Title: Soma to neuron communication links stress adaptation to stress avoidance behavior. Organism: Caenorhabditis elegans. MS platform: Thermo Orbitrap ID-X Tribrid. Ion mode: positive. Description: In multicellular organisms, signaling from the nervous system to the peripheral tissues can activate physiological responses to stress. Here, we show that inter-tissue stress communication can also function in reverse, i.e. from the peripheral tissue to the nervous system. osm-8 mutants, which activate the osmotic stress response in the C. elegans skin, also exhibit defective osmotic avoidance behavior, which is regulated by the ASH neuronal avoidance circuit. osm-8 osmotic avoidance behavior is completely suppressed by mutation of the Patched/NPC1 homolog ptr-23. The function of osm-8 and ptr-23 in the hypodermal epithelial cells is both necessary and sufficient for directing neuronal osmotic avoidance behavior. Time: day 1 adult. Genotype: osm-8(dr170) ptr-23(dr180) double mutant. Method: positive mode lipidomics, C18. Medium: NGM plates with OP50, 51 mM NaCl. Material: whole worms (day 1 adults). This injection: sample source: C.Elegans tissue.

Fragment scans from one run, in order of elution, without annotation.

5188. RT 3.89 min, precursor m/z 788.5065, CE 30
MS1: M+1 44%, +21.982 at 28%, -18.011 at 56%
       Mass Rel. Int. %
-----------------------
     86.097           4
    184.073         100
    185.077           5
    788.501           4

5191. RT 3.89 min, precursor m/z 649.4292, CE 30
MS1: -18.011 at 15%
       Mass Rel. Int. %
-----------------------
    102.091           2
    123.117           2
    184.073         100

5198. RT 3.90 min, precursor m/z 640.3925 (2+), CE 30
       Mass Rel. Int. %
-----------------------
    166.159          21
    184.074          26
    202.108          36
    216.123         100
    284.682          40
    285.184          18
    298.201          42
    325.723          20
    391.745          31
    392.244          19
    406.259          13
    426.273          19
    432.785          38
    433.286          11
    485.286          10
    499.304          12
    533.331          63
    533.838          46
    640.390          61
    699.406          20
    982.588          25
    983.591          12

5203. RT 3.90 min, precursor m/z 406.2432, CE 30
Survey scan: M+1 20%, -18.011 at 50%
       Mass Rel. Int. %
-----------------------
     50.065          55
     88.112         100
    115.075          81
    169.087          60
    222.889          62
    280.982          60

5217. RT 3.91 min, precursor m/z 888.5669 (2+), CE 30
       Mass Rel. Int. %
-----------------------
    166.159           4
    184.073         100
    184.169           9
    185.077           4
    202.107           3
    216.123          10
    285.181           3
    298.200           3
    385.267           3
    485.287           2
    639.917           2
    737.976           2
    738.477           2
    782.004           2
    888.569          31
   1593.963           2

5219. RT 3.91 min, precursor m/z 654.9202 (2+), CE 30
       Mass Rel. Int. %
-----------------------
    184.073          82
    235.945          24
    417.674          31
    557.037          30
    581.244          73
    636.930         100
    637.310          73
    637.427          36
    638.310          43
    850.558          32
   1107.694          34

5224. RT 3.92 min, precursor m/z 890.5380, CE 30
       Mass Rel. Int. %
-----------------------
    125.000           3
    184.073         100
    185.076           4
    707.452           4

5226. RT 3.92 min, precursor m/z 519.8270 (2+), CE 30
       Mass Rel. Int. %
-----------------------
    123.117          96
    163.915          56
    216.123         100
    284.684          88
    302.095          51
    519.831          70

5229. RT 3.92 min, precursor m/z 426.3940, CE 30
       Mass Rel. Int. %
-----------------------
     50.808          83
     63.195          78
     81.733          76
     88.112          73
    119.798          87
    184.074         100
    203.292          78

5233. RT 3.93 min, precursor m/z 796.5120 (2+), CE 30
       Mass Rel. Int. %
-----------------------
    166.160           3
    184.052           4
    184.073         100
    185.076           8
    202.108           4
    216.124           9
    246.134           6
    284.685           3
    285.181           4
    298.202           4
    325.722           3
    328.212           3
    485.289           3
    529.315           3
    674.923           3
    699.397           2
    768.468           2
    796.509           6
    982.602           2

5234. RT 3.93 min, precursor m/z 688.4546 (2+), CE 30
       Mass Rel. Int. %
-----------------------
    144.102           2
    184.073         100
    185.077           4
    485.277           2
    688.448          11

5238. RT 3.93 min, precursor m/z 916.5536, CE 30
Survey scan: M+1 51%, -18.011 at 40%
       Mass Rel. Int. %
-----------------------
    125.000           3
    184.073         100

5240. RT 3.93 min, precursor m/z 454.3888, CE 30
       Mass Rel. Int. %
-----------------------
     56.955          30
     85.028          82
     88.112          51
    109.102          37
    123.116          33
    184.073          32
    454.388         100

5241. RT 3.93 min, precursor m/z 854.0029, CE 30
       Mass Rel. Int. %
-----------------------
    123.116           8
    125.000           2
    159.065           3
    166.158           3
    184.073         100
    185.077           7
    202.107           6
    216.123          18
    285.181           3
    298.201           3
    499.299           2
    854.005           3

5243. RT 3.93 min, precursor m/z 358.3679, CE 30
       Mass Rel. Int. %
-----------------------
     59.060          18
     88.112          29
    302.184          17
    358.370         100

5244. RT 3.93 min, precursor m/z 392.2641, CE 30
       Mass Rel. Int. %
-----------------------
     88.112          69
     97.065          69
    111.081          42
    113.059          47
    126.909          30
    149.024         100
    150.027          31
    184.072          34
    390.319          38

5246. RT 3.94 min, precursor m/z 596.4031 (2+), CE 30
       Mass Rel. Int. %
-----------------------
    139.900          24
    205.103          29
    210.763          26
    216.121          54
    347.753          25
    389.296          28
    455.337         100
    581.775          30
    596.402          98
    611.439          30

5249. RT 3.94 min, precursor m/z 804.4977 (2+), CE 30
       Mass Rel. Int. %
-----------------------
    159.066           5
    166.159           7
    184.052           4
    184.073         100
    202.107           9
    216.123          42
    260.149           7
    284.184           4
    285.181           6
    298.201          11
    306.698           6
    413.758           6
    454.799           4
    529.319           4
    555.345          10
    555.855           4
    696.940           9
    697.433           6
    804.497          45
   1026.613           9
   1309.782           9
   1310.790           9

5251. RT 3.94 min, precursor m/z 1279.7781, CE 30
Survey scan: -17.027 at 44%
       Mass Rel. Int. %
-----------------------
    165.052          43
    373.933          44
    396.960          44
    528.224          39
    686.943          46
    713.583          44
    774.680          43
    947.518          56
   1279.791         100

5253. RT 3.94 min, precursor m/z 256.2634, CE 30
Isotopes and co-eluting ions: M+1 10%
       Mass Rel. Int. %
-----------------------
     80.014           6
     91.089           7
    111.044          11
    210.204           6
    256.263         100

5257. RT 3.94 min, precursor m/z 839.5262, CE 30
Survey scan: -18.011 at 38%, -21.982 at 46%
       Mass Rel. Int. %
-----------------------
    125.000           2
    184.073         100
    185.077           3
    659.429           2

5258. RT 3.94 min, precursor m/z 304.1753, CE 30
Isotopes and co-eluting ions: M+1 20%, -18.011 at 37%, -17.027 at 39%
       Mass Rel. Int. %
-----------------------
     58.286          98
     89.506          83
    113.060          92
    142.998         100

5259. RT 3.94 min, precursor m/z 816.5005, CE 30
       Mass Rel. Int. %
-----------------------
     86.096           4
    184.073         100
    185.077           4

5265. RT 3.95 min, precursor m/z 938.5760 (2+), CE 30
       Mass Rel. Int. %
-----------------------
    166.159          19
    184.073          42
    184.169          44
    202.108          19
    216.122          45
    284.185           9
    285.180          22
    298.202          12
    360.165          17
    385.272           9
    485.289          10
    499.302          19
    589.371           9
    690.438           8
    731.472          10
    831.513           9
    832.017          11
    938.574         100
    940.080           9
   1409.834           9
   1578.970           8
   1579.950           8

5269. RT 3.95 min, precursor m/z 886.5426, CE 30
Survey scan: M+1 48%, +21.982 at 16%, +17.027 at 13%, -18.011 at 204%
       Mass Rel. Int. %
-----------------------
    184.073         100
    185.077           3

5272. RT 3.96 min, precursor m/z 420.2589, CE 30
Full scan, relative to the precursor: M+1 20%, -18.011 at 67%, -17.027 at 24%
       Mass Rel. Int. %
-----------------------
     88.112         100
     94.047          62
     97.065          56
    134.998          56
    184.074          78
    240.184          71
    272.748          65
    300.128          66

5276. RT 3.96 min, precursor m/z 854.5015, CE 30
       Mass Rel. Int. %
-----------------------
    123.116           8
    159.065           2
    166.158           3
    184.073         100
    185.077           5
    202.107           5
    216.123          15
    284.684           3
    285.180           3
    298.201           3

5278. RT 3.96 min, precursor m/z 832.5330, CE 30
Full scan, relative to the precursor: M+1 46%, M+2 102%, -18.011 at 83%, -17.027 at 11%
       Mass Rel. Int. %
-----------------------
    184.073         100
    185.077           3
    744.446           3
    832.535           2

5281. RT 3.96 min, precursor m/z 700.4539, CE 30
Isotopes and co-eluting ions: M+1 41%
       Mass Rel. Int. %
-----------------------
     86.096           3
    184.073         100
    185.077           2
    700.456           5

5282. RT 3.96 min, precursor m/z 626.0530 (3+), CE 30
       Mass Rel. Int. %
-----------------------
    160.051           9
    184.073         100
    184.170          11
    189.503           9
    202.109          22
    216.123          24
    284.189          11
    284.685          14
    285.182          11
    391.742          10
    485.287           9
    548.344           9
    554.684          14
    626.055          48
    629.319          10
    699.403          14
    717.959           9
    829.739           9
    916.500          10

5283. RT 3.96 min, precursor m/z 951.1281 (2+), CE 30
       Mass Rel. Int. %
-----------------------
    166.159          12
    184.073          17
    184.169           9
    202.107          17
    284.184           8
    302.195           8
    385.271          21
    467.346           8
    617.908           9
    658.944          11
    668.448           9
    759.489           9
    759.992           9
    800.538           8
    801.035           9
    951.129         100
    952.630          15
   1434.905          10
   1435.899           8
   1718.089          10
   1719.086          14
   1720.077           8

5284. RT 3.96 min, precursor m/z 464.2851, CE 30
       Mass Rel. Int. %
-----------------------
     58.856          79
     88.112         100
    380.845          79

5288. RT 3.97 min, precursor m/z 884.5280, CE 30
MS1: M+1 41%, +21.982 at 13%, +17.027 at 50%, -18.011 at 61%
       Mass Rel. Int. %
-----------------------
    125.000           2
    184.073         100
    185.078           3

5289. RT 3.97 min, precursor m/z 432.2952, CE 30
       Mass Rel. Int. %
-----------------------
     50.013          32
     62.016          33
     88.112         100
     96.944          28
     97.064          33
    119.086          66

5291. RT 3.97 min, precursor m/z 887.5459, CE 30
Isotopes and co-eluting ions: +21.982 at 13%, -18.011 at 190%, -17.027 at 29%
       Mass Rel. Int. %
-----------------------
    123.117           2
    184.073         100
    185.076          11

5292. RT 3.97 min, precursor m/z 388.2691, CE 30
       Mass Rel. Int. %
-----------------------
     57.015          32
     88.112         100
     96.871          29
    323.217          34

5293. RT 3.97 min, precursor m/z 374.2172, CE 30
       Mass Rel. Int. %
-----------------------
     74.097          77
     95.085          94
    169.086         100
    174.997          91
    316.002          89

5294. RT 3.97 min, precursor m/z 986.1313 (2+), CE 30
       Mass Rel. Int. %
-----------------------
    166.159          26
    202.107          18
    216.123          29
    284.185           9
    285.182          14
    298.202          21
    312.714          11
    341.242          12
    423.323          16
    485.286          12
    581.382          11
    624.422          10
    706.499          10
    778.521           8
    857.552          11
    858.054           9
    986.131         100
   1107.696           9
   1265.758          10
   1390.881          10
   1674.050          10
   1675.065           8

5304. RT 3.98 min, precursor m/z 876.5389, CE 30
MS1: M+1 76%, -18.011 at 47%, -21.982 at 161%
       Mass Rel. Int. %
-----------------------
    125.000           2
    184.073         100
    185.077           4
    693.466           6

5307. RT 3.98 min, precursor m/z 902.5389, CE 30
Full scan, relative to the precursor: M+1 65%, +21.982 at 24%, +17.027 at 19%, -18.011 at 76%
       Mass Rel. Int. %
-----------------------
    184.073         100
    185.076           3
    719.476           2

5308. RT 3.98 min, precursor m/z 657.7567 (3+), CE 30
       Mass Rel. Int. %
-----------------------
    184.073          19
    202.107          41
    216.123          44
    284.186          18
    285.185          16
    298.200          11
    312.714          36
    313.216          18
    325.721          20
    341.243          18
    391.743          11
    454.302          21
    485.285          19
    491.992          11
    519.351          13
    586.382          16
    586.718          19
    587.057          16
    657.757         100
    824.524          13
    982.592          11
   1265.773          11

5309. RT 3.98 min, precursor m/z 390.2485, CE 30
       Mass Rel. Int. %
-----------------------
     88.112          88
    149.023         100
    174.048          46
    184.073          93
    298.824          48

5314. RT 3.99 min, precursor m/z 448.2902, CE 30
       Mass Rel. Int. %
-----------------------
     88.112         100
     99.044          30
    214.939          24
    261.926          26

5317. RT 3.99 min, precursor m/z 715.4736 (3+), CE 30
       Mass Rel. Int. %
-----------------------
    166.159           3
    184.052           6
    184.073         100
    184.170           3
    185.077          14
    202.108           4
    283.336           3
    284.186           2
    285.183           2
    335.446           2
    340.441           2
    376.274           2
    437.022           2
    454.804           4
    506.999           3
    568.365           4
    715.475          20
    778.268           2
    980.641           3

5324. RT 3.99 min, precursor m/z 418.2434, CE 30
       Mass Rel. Int. %
-----------------------
     88.112         100
     98.081          59
    241.005          69
    242.923          69

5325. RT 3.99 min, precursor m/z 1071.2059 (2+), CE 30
       Mass Rel. Int. %
-----------------------
    166.159          14
    184.169          25
    202.107          10
    284.185           5
    285.181          13
    341.243          19
    367.260           7
    385.268           7
    423.324           6
    426.272           5
    706.500           7
    778.512           6
    901.068           6
    901.590           5
    920.105           6
    920.617           6
   1033.706          14
   1034.700          17
   1035.713           9
   1071.208         100
   1719.085           5
   1958.229           6

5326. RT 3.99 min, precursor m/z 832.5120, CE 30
       Mass Rel. Int. %
-----------------------
    184.073         100
    185.077           3
    744.441           4

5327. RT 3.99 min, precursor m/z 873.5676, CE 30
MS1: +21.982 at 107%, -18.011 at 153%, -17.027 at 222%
       Mass Rel. Int. %
-----------------------
    125.000           2
    184.073         100
    185.076           9
    691.455           2
    785.482           2
    873.563           3

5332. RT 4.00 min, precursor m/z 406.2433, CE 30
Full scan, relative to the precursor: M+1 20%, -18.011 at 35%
       Mass Rel. Int. %
-----------------------
     63.603          61
     74.361          63
     88.112         100
    103.426          61
    116.429          58
    142.546          63
    145.114          77
    366.842          59

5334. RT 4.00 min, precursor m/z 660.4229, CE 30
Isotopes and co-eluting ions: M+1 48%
       Mass Rel. Int. %
-----------------------
    184.073         100
    660.418           4

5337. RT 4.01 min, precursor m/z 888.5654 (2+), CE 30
       Mass Rel. Int. %
-----------------------
    184.073         100
    184.169           5
    185.077           4
    202.108           3
    216.123           4
    888.565          22

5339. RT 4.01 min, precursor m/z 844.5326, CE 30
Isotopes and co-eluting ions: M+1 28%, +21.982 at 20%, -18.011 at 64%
       Mass Rel. Int. %
-----------------------
    184.073         100
    185.077           4
    798.499           3
    844.543           3

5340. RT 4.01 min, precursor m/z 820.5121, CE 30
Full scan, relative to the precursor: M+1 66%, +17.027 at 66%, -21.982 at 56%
       Mass Rel. Int. %
-----------------------
     86.096           5
    125.000           2
    184.073         100
    185.077           3
    637.439           3

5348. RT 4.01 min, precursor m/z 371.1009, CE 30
       Mass Rel. Int. %
-----------------------
     73.047          51
     88.112          63
    109.101          62
    136.893          35
    184.072         100
    285.007          46

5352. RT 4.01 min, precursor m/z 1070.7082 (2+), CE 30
       Mass Rel. Int. %
-----------------------
    166.158          25
    184.074           7
    184.170          36
    202.108          10
    285.183          15
    289.770           7
    341.245          13
    423.321          13
    467.347           9
    582.548           8
    800.529          11
    801.023           9
    901.588           8
   1033.707          24
   1034.705          92
   1035.706           7
   1070.712         100
   1216.344           8
   1434.911           9
   1674.093           8
   1718.075           7
   1719.051           8

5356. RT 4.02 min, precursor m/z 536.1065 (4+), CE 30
       Mass Rel. Int. %
-----------------------
    184.073          63
    202.108          29
    216.125          17
    284.683          31
    312.716          26
    313.216          14
    334.729          21
    357.549          16
    484.338          15
    517.358         100
    517.860          91
    518.360          39
    536.109          56
    541.346          16
    567.376          13
    585.379          16
    732.795          14
    868.560          25
    869.551          19

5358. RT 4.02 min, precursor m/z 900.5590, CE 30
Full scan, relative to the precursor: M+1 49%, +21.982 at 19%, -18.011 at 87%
       Mass Rel. Int. %
-----------------------
    120.057           3
    123.117           2
    166.159           4
    184.073         100
    185.077           2
    498.284           3
    717.475           4
    864.549           8

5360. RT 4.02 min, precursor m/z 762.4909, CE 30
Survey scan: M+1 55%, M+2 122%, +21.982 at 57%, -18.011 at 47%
       Mass Rel. Int. %
-----------------------
     86.097           2
    123.117           3
    184.073         100
    185.077           2
    202.108           3
    246.133           2
    712.459           3

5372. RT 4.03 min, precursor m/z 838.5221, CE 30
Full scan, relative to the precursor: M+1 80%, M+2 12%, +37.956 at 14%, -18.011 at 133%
       Mass Rel. Int. %
-----------------------
    184.073         100
    185.076           4
    655.452           3
    838.517           4

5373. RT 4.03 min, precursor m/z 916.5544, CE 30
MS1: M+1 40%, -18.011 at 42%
       Mass Rel. Int. %
-----------------------
    184.073         100

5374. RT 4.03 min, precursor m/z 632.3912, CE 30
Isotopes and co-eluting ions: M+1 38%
       Mass Rel. Int. %
-----------------------
     85.028          36
    165.091          30
    183.102          17
    184.074          26
    239.128          12
    327.289          45
    381.300          49
    388.416          17
    491.373         100

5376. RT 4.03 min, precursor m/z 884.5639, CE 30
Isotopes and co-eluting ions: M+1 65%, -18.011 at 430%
       Mass Rel. Int. %
-----------------------
    184.073         100
    185.077           3
    701.473           2
    884.563           6

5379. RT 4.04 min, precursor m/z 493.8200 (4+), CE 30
       Mass Rel. Int. %
-----------------------
    169.997          39
    266.265          34
    353.304         100
    606.829          38
    702.846          36
   1522.018          38
   1721.719          37
